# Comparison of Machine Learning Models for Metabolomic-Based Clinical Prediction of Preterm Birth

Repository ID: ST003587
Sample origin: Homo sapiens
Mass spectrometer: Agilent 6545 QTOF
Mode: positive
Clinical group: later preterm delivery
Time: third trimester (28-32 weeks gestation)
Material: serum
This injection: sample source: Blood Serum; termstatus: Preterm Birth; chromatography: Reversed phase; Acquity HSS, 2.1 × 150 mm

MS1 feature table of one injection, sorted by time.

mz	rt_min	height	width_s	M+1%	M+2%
248.116	7.42	1.2e3	3	33	-
112.990	7.42	7.6e2	7	-	-
367.171	7.42	4.7e2	12	-	-
249.113	7.42	3.7e2	2	-	-
188.000	7.43	1.8e3	6	-	-
405.078	7.43	1.4e3	5	-	-
230.247	7.43	1.0e3	4	-	-
183.069	7.43	9.1e2	4	-	-
366.181	7.43	8.8e2	4	39	-
257.105	7.43	8.6e2	5	-	-
369.188	7.43	7.6e2	6	-	-
482.739	7.43	7.2e2	3	62	-
299.145	7.43	6.8e2	6	-	-
456.283	7.43	5.9e2	3	52	-
374.165	7.43	5.2e2	3	-	-
223.048	7.43	5.0e2	4	-	-
488.226	7.43	4.9e2	4	-	-
231.141	7.43	4.7e2	4	-	-
326.118	7.43	4.4e2	3	-	-
485.260	7.43	3.7e2	2	-	-
275.116	7.44	2.3e3	3	12	-
339.218	7.44	2.3e3	3	44	-
247.120	7.44	2.2e3	3	33	-
349.203	7.44	2.2e3	3	32	-
107.966	7.44	2.1e3	4	-	-
57.069	7.44	1.9e3	6	-	-
461.268	7.44	1.9e3	3	-	-
230.144	7.44	1.8e3	4	37	-
240.129	7.44	1.7e3	4	29	-
388.087	7.44	1.6e3	4	-	-
190.000	7.44	1.2e3	5	-	-
512.203	7.44	1.0e3	4	31	-
365.123	7.44	9.3e2	3	-	-
355.194	7.44	9.2e2	3	38	-
319.082	7.44	9.0e2	4	-	-
475.256	7.44	8.7e2	3	-	-
349.156	7.44	8.1e2	5	-	-
356.194	7.44	7.5e2	3	58	-
243.941	7.44	6.2e2	4	-	-
606.238	7.44	6.2e2	3	-	-
357.193	7.44	5.5e2	3	-	-
237.109	7.44	5.2e2	6	-	-
623.228	7.44	5.1e2	4	-	-
179.069	7.44	4.6e2	4	-	-
367.125	7.44	4.5e2	2	-	-
456.075	7.44	4.4e2	3	-	-
393.079	7.44	4.0e2	2	-	-
371.097	7.44	2.0e3	4	16	-
481.273	7.44	1.5e3	3	25	-
321.083	7.44	5.7e2	4	-	-
589.248	7.44	5.6e2	3	-	-
307.101	7.44	5.2e2	5	-	-
191.996	7.44	5.0e2	4	-	-
376.184	7.44	4.8e2	4	-	-
98.975	7.44	4.8e2	6	-	-
574.172	7.44	4.5e2	4	-	-
473.064	7.44	4.2e2	4	-	-
156.051	7.44	4.0e2	6	-	-
351.207	7.44	3.7e2	2	-	-
109.101	7.45	1.3e3	6	-	-
325.092	7.45	8.8e2	4	-	-
129.057	7.45	7.7e2	6	-	-
373.663	7.45	7.5e2	5	-	-
511.232	7.45	4.1e2	2	-	-
288.289	7.45	3.8e2	1	-	-
287.132	7.45	3.7e2	6	-	-
239.161	7.45	3.5e2	4	-	-
304.149	7.45	3.5e2	5	-	-
318.075	7.45	1.6e3	8	-	-
251.124	7.45	1.3e3	6	-	-
313.096	7.45	8.8e2	7	-	-
364.117	7.45	7.1e2	5	-	-
90.976	7.45	5.8e2	10	-	-
295.187	7.45	4.9e2	11	-	-
226.951	7.45	3.9e2	7	-	-
343.207	7.46	5.9e2	6	-	-
276.156	7.46	5.8e2	3	-	-
141.581	7.46	4.4e2	6	-	-
128.115	7.46	4.4e2	6	-	-
145.122	7.46	4.2e2	3	-	-
325.162	7.46	4.4e2	5	-	-
245.114	7.47	1.8e3	3	-	-
247.125	7.47	1.1e3	1	-	-
175.079	7.47	1.0e3	8	-	-
281.135	7.47	4.8e2	6	-	-
369.223	7.47	3.8e2	2	-	-
293.171	7.47	1.2e3	8	-	-
290.268	7.47	1.2e3	3	-	-
313.197	7.47	1.1e3	6	-	-
279.155	7.47	7.8e2	8	-	-
170.584	7.47	4.9e2	8	-	-
325.165	7.47	3.6e2	2	-	-
385.182	7.48	6.5e2	8	-	-
289.139	7.48	4.6e2	4	-	-
233.113	7.48	4.3e2	4	-	-
315.176	7.49	8.4e2	5	-	-
307.150	7.49	5.9e2	8	-	-
387.233	7.49	4.5e2	9	-	-
261.145	7.49	6.5e2	9	-	-
282.113	7.49	5.5e2	3	-	-
279.192	7.49	4.3e2	9	-	-
371.203	7.49	3.6e2	5	-	-
237.145	7.50	2.0e3	5	-	-
293.135	7.50	7.7e2	5	-	-
233.150	7.50	3.6e2	2	-	-
363.212	7.50	3.5e2	2	-	-
249.145	7.51	1.1e3	11	-	-
359.202	7.51	7.8e2	7	-	-
259.130	7.51	3.5e2	3	-	-
311.145	7.51	5.0e2	10	-	-
403.228	7.51	4.7e2	8	-	-
247.129	7.52	1.2e3	5	-	-
211.130	7.53	1.2e3	4	-	-
506.305	7.54	1.1e3	9	-	-
769.489	7.54	3.6e2	7	-	-
462.278	7.55	1.1e3	11	-	-
528.820	7.55	4.4e2	10	-	-
440.266	7.55	1.2e3	8	45	-
396.741	7.55	4.1e2	9	-	-
337.161	7.56	7.1e2	5	-	-
418.754	7.56	5.1e2	8	-	-
205.119	7.56	4.2e2	7	-	-
184.169	7.56	3.8e2	3	-	-
528.318	7.56	8.1e2	9	-	-
462.780	7.56	6.6e2	7	-	-
272.258	7.56	6.2e2	3	-	-
177.007	7.56	4.2e2	51	-	-
295.151	7.57	4.1e2	12	-	-
208.139	7.57	4.0e2	4	-	-
407.202	7.57	2.2e3	4	19	-
219.135	7.57	6.6e2	14	-	-
484.292	7.58	1.1e3	9	57	-
550.331	7.58	6.3e2	10	66	-
259.093	7.58	1.7e3	4	-	-
681.437	7.58	5.1e2	12	-	-
594.358	7.58	4.3e2	8	-	-
356.881	7.58	3.9e2	6	-	-
158.154	7.59	2.1e3	3	-	-
374.226	7.59	6.1e2	8	-	-
506.807	7.59	5.3e2	10	-	-
572.343	7.59	5.0e2	9	72	-
637.411	7.59	5.0e2	12	-	-
221.151	7.59	3.9e2	6	-	-
725.464	7.60	5.6e2	8	-	-
309.144	7.60	4.2e2	5	-	-
396.239	7.60	1.0e3	10	-	-
418.252	7.60	1.0e3	10	-	-
302.213	7.60	7.6e2	3	-	-
239.125	7.61	1.4e3	4	-	-
148.562	7.61	4.5e2	4	-	-
239.161	7.61	4.4e2	5	-	-
199.132	7.61	3.8e2	3	-	-
81.520	7.65	1.0e3	52	-	-
225.128	7.65	6.4e2	8	-	-
221.114	7.66	4.9e2	4	-	-
286.143	7.67	1.6e3	3	20	-
549.355	7.67	5.3e2	8	-	-
249.109	7.67	4.7e2	3	-	-
548.339	7.68	1.3e3	6	-	-
277.140	7.68	9.7e2	4	-	-
315.214	7.68	7.5e2	7	-	-
447.255	7.68	3.5e2	15	-	-
295.187	7.69	4.0e2	5	-	-
203.104	7.70	1.3e3	3	-	-
206.117	7.70	9.2e2	3	-	-
267.156	7.70	4.2e2	4	-	-
343.294	7.71	5.5e2	3	-	-
541.273	7.71	4.2e2	3	-	-
268.187	7.71	1.4e3	9	-	-
181.122	7.71	5.8e2	4	-	-
185.154	7.72	4.6e2	5	-	-
288.645	7.72	4.6e2	4	-	-
279.155	7.72	1.0e3	7	-	-
253.140	7.72	7.5e2	4	-	-
519.294	7.72	7.1e2	4	-	-
593.385	7.72	4.0e2	12	-	-
237.145	7.73	9.2e2	6	-	-
297.130	7.73	3.6e2	3	-	-
231.062	7.73	6.0e2	3	-	-
297.166	7.74	4.6e2	12	-	-
333.164	7.74	3.8e2	5	-	-
289.200	7.74	8.9e2	4	-	-
184.591	7.74	6.0e2	3	-	-
391.207	7.74	4.5e2	2	-	-
208.133	7.75	1.8e3	3	-	-
271.189	7.75	1.0e3	4	-	-
213.127	7.75	9.7e2	3	-	-
180.101	7.76	6.8e2	5	-	-
281.172	7.76	5.3e2	22	-	-
164.077	7.76	3.9e2	3	-	-
329.193	7.77	4.9e2	4	-	-
158.002	7.77	4.0e2	27	-	-
167.012	7.77	3.7e2	19	-	-
223.166	7.77	4.4e2	3	-	-
265.176	7.78	7.7e2	11	-	-
261.145	7.78	4.1e2	12	-	-
255.167	7.79	1.2e3	4	-	-
316.187	7.80	3.9e2	4	-	-
172.169	7.81	1.1e3	5	-	-
208.065	7.83	4.0e2	2	-	-
405.186	7.83	9.0e2	3	-	-
242.284	7.83	8.8e2	4	-	-
277.140	7.84	3.6e2	4	-	-
180.136	7.84	2.0e3	3	-	-
209.114	7.84	5.8e2	10	-	-
119.067	7.84	4.9e2	4	-	-
391.207	7.85	4.5e2	3	-	-
214.253	7.86	7.1e2	10	-	-
483.254	7.86	6.6e2	4	-	-
251.124	7.86	9.0e2	4	-	-
247.166	7.87	4.4e2	7	-	-
431.259	7.87	1.1e3	7	-	-
579.363	7.87	8.3e2	11	-	-
109.101	7.87	6.5e2	3	-	-
411.197	7.88	4.6e2	3	-	-
337.161	7.88	4.1e2	5	-	-
557.840	7.89	5.1e2	10	-	-
535.827	7.89	4.7e2	10	-	-
447.289	7.90	2.1e3	11	21	-
623.389	7.90	4.7e2	12	-	-
491.313	7.91	1.7e3	11	25	-
228.268	7.91	1.2e3	6	-	-
601.364	7.91	4.8e2	11	-	-
322.200	7.91	3.9e2	3	-	-
535.338	7.91	1.2e3	11	-	-
513.312	7.91	9.7e2	9	63	-
295.151	7.91	9.7e2	4	-	-
557.339	7.91	6.9e2	12	-	-
359.239	7.92	1.7e3	9	-	-
122.963	7.92	4.4e2	79	-	-
503.317	7.93	1.4e3	7	31	-
413.135	7.93	6.0e2	9	-	-
491.801	7.93	5.5e2	10	-	-
295.187	7.93	4.3e2	8	-	-
443.231	7.93	8.4e2	4	-	-
315.213	7.94	1.0e3	5	-	-
279.192	7.94	5.3e2	14	-	-
171.026	7.94	4.9e2	4	-	-
459.068	7.94	8.7e2	4	-	-
239.161	7.95	1.6e3	4	-	-
128.951	7.95	1.6e3	132	-	-
150.016	7.95	1.5e3	4	-	-
219.047	7.95	1.5e3	4	-	-
258.534	7.95	1.3e3	3	35	-
238.020	7.95	1.2e3	3	39	-
179.013	7.95	1.2e3	4	32	-
180.963	7.95	1.0e3	4	-	-
178.013	7.95	1.0e3	4	-	-
158.519	7.95	7.5e2	4	-	-
162.038	7.95	7.0e2	4	-	-
180.012	7.95	4.7e2	4	-	-
261.145	7.95	4.0e2	6	-	-
302.998	7.95	1.0e3	4	-	-
129.001	7.95	7.5e2	4	-	-
175.024	7.95	7.1e2	3	-	-
150.513	7.95	6.9e2	3	-	-
319.989	7.95	4.4e2	3	-	-
469.286	7.96	1.0e3	11	52	-
447.775	7.97	5.5e2	8	-	-
321.166	7.97	5.3e2	4	-	-
339.176	7.97	5.3e2	12	-	-
213.128	7.97	4.0e2	2	-	-
236.073	7.97	4.5e2	4	-	-
379.207	7.98	3.5e2	3	-	-
172.169	7.99	1.6e3	4	-	-
385.221	7.99	1.5e3	3	20	-
212.088	7.99	9.1e2	4	-	-
367.210	7.99	8.5e2	5	-	-
425.260	8.00	8.1e2	10	45	-
223.166	8.00	3.8e2	3	-	-
273.145	8.01	4.0e2	5	-	-
277.140	8.03	9.5e2	8	-	-
249.145	8.03	1.8e3	11	27	-
110.008	8.03	3.6e2	5	-	-
385.137	8.04	8.4e2	3	-	-
343.207	8.04	3.7e2	3	-	-
247.130	8.05	1.7e3	4	-	-
160.957	8.05	7.5e2	86	-	-
225.148	8.06	7.6e2	4	-	-
223.130	8.07	1.3e3	5	-	-
261.109	8.09	5.0e2	3	-	-
321.145	8.09	4.1e2	3	-	-
147.030	8.10	9.0e2	131	-	-
209.153	8.10	3.7e2	3	-	-
142.976	8.10	1.4e3	131	-	-
307.187	8.10	1.0e3	4	-	-
403.256	8.11	4.1e2	2	-	-
225.127	8.11	3.5e2	6	-	-
417.244	8.12	4.8e2	7	-	-
385.220	8.12	3.8e2	3	-	-
178.123	8.13	4.8e2	3	-	-
212.088	8.13	4.8e2	3	-	-
425.213	8.13	7.0e2	5	-	-
265.103	8.14	6.0e2	3	-	-
305.171	8.15	5.0e2	7	-	-
214.917	8.15	4.0e2	50	-	-
272.162	8.15	3.8e2	3	-	-
369.223	8.16	1.2e3	4	-	-
158.002	8.16	3.8e2	16	-	-
305.909	8.16	3.6e2	3	-	-
96.960	8.17	8.7e2	116	-	-
103.955	8.18	3.7e2	8	-	-
273.145	8.18	3.6e2	3	-	-
299.181	8.19	1.1e3	4	-	-
285.065	8.19	5.4e2	4	-	-
450.319	8.20	6.9e2	4	-	-
305.208	8.20	6.1e2	5	-	-
373.219	8.20	5.6e2	5	-	-
265.149	8.20	5.2e2	4	-	-
297.166	8.20	1.8e3	4	-	-
472.301	8.20	1.4e3	3	29	-
414.299	8.20	6.6e2	4	-	-
257.070	8.20	3.6e2	2	-	-
244.637	8.20	3.6e2	3	-	-
302.304	8.21	1.7e3	5	23	-
432.309	8.21	6.9e2	3	-	-
101.949	8.21	1.7e3	131	-	-
223.166	8.21	6.2e2	10	-	-
265.176	8.22	5.3e2	21	-	-
183.174	8.22	4.6e2	12	-	-
564.848	8.23	4.0e2	9	-	-
201.185	8.23	3.9e2	10	-	-
219.135	8.24	1.2e3	5	-	-
606.381	8.24	1.1e3	7	-	-
299.145	8.24	9.0e2	4	-	-
253.140	8.24	7.6e2	4	-	-
607.395	8.24	5.0e2	8	-	-
130.965	8.25	3.6e2	2	-	-
405.187	8.25	1.2e3	4	-	-
586.360	8.25	5.9e2	10	65	-
176.142	8.25	5.3e2	5	-	-
155.569	8.26	6.0e2	3	-	-
213.147	8.26	5.6e2	4	-	-
608.374	8.26	5.2e2	10	-	-
275.123	8.26	4.6e2	4	-	-
387.178	8.26	5.8e2	4	-	-
425.134	8.26	5.1e2	3	-	-
404.205	8.26	4.0e2	2	-	-
316.187	8.26	3.6e2	1	-	-
564.347	8.27	7.3e2	9	-	-
258.279	8.27	4.3e2	4	-	-
291.205	8.28	9.1e2	3	-	-
239.125	8.28	5.4e2	3	-	-
396.239	8.28	5.3e2	11	-	-
269.207	8.28	4.3e2	4	-	-
343.207	8.29	7.1e2	12	-	-
112.956	8.29	4.2e2	49	-	-
167.013	8.29	4.2e2	59	-	-
233.151	8.29	3.8e2	9	-	-
224.603	8.29	4.1e2	2	-	-
106.005	8.29	4.1e2	6	-	-
542.333	8.30	7.9e2	10	55	-
335.181	8.30	5.7e2	8	-	-
259.130	8.30	5.6e2	7	-	-
347.180	8.30	4.1e2	4	-	-
418.252	8.30	3.6e2	8	-	-
285.205	8.30	1.2e3	3	-	-
303.215	8.30	8.5e2	3	-	-
352.217	8.30	3.6e2	3	-	-
191.599	8.31	6.8e2	3	-	-
333.202	8.32	3.6e2	7	-	-
126.075	8.33	4.8e2	4	-	-
498.307	8.34	7.6e2	11	-	-
374.226	8.34	4.6e2	10	-	-
105.562	8.34	3.6e2	3	-	-
61.007	8.34	1.1e3	78	-	-
253.177	8.34	7.5e2	7	-	-
520.320	8.35	7.2e2	12	72	-
681.436	8.35	4.7e2	13	-	-
90.976	8.35	4.4e2	33	-	-
223.130	8.35	4.4e2	5	-	-
313.234	8.35	4.2e2	3	-	-
279.156	8.35	3.8e2	11	-	-
402.225	8.36	3.6e2	3	-	-
70.493	8.37	4.1e2	3	-	-
191.106	8.37	4.0e2	2	-	-
498.809	8.37	4.3e2	10	-	-
279.192	8.38	1.4e3	5	23	-
637.410	8.38	8.0e2	14	37	-
453.178	8.38	7.6e2	4	-	-
233.590	8.38	6.4e2	3	-	-
208.065	8.38	4.3e2	3	-	-
291.156	8.38	4.1e2	5	-	-
263.161	8.39	2.3e3	4	18	-
224.603	8.39	1.7e3	4	27	-
255.156	8.39	1.1e3	4	-	-
311.145	8.39	7.8e2	4	-	-
221.117	8.39	7.0e2	3	-	-
305.207	8.39	6.4e2	6	-	-
470.169	8.39	4.3e2	4	-	-
459.194	8.39	4.2e2	4	-	-
178.580	8.39	1.9e3	4	20	-
275.161	8.39	1.5e3	11	-	-
407.181	8.39	1.2e3	3	-	-
476.185	8.39	1.0e3	3	-	-
333.165	8.39	4.6e2	4	-	-
225.148	8.39	4.5e2	4	-	-
183.175	8.39	4.2e2	3	-	-
175.111	8.39	4.0e2	2	-	-
262.143	8.40	1.5e3	3	-	-
